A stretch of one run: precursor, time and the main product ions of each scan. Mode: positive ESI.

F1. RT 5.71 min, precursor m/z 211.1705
m/z	rel_int
86.1100	24
98.0720	30
99.9979	5
110.0830	5
114.1063	18
127.1021	5
137.0853	5
153.0959	9
154.0922	12
167.0589	7
185.1526	7
188.0097	5
189.1080	6
211.1707	100

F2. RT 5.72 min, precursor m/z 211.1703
m/z	rel_int
86.1081	14
87.1068	4
98.0721	4
114.1041	3
127.1030	1
129.9493	2
135.1171	2
138.1433	4
149.0311	1
154.0944	7
155.1753	1
181.1494	2
183.1713	5
211.1700	100

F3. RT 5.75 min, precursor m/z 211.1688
m/z	rel_int
86.1062	21
98.0683	4
138.1431	12
140.1619	4
148.9542	2
154.0901	6
155.0669	3
166.1486	3
172.1030	3
183.1694	8
185.1907	3
187.0863	3
194.1366	5
211.1685	100

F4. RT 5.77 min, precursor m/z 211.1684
m/z	rel_int
80.9577	3
86.1078	7
98.0689	9
114.1053	9
115.0036	6
138.1409	3
140.1679	3
153.0914	2
154.0928	16
155.0968	5
167.1712	2
168.0130	3
184.0880	4
211.1696	100

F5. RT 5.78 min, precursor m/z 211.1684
m/z	rel_int
82.9548	4
86.1067	24
97.0408	4
98.0693	22
113.0822	4
127.1024	4
130.9465	4
133.0038	4
137.1266	4
138.1443	4
166.1176	4
183.1709	11
194.0879	4
211.1691	100

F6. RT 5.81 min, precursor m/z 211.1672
m/z	rel_int
86.1048	25
96.0905	5
98.0716	7
114.1046	8
132.0970	4
138.1413	7
140.0635	4
150.0607	3
152.0458	3
154.0902	10
156.0979	3
169.1968	4
183.1662	11
211.1693	100

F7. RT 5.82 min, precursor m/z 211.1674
m/z	rel_int
86.1048	16
89.9167	3
98.0697	9
120.0750	3
124.9907	2
152.1424	3
154.0928	7
155.1762	6
166.1421	2
183.1709	12
185.0595	3
195.1389	2
211.1669	100

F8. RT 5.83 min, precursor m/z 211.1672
m/z	rel_int
86.1062	10
98.0705	7
115.1087	3
128.0358	3
137.1042	4
138.1286	3
139.1459	4
155.0987	4
155.1806	3
165.1468	3
179.1186	4
187.1543	3
193.1381	3
211.1665	100

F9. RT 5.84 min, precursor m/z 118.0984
m/z	rel_int
76.9397	7
94.9545	9
118.0983	100

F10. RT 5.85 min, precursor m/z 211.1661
m/z	rel_int
83.0576	4
86.1059	21
98.0663	5
99.0721	3
109.1146	6
114.0666	3
117.9734	3
127.1028	4
153.0851	3
154.0878	4
155.1753	2
166.1191	3
183.1741	5
211.1677	100

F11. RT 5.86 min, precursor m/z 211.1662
m/z	rel_int
84.0871	4
97.0859	4
98.0707	19
110.0674	3
138.1468	3
154.0902	9
155.1708	3
162.1173	4
166.1421	6
167.1529	5
183.1666	6
185.1898	4
194.1366	3
211.1665	100

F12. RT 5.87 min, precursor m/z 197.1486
m/z	rel_int
81.0792	3
98.0686	5
112.0628	4
113.9518	4
124.1221	11
125.0309	3
145.0847	3
154.0874	5
169.1533	5
173.0212	4
179.1470	4
180.0947	2
182.1082	4
197.1488	100

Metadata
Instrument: maXis
Study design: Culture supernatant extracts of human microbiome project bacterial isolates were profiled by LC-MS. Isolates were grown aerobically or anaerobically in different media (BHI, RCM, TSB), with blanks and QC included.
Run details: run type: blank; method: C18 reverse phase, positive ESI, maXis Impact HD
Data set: HMP cultures full set
MassIVE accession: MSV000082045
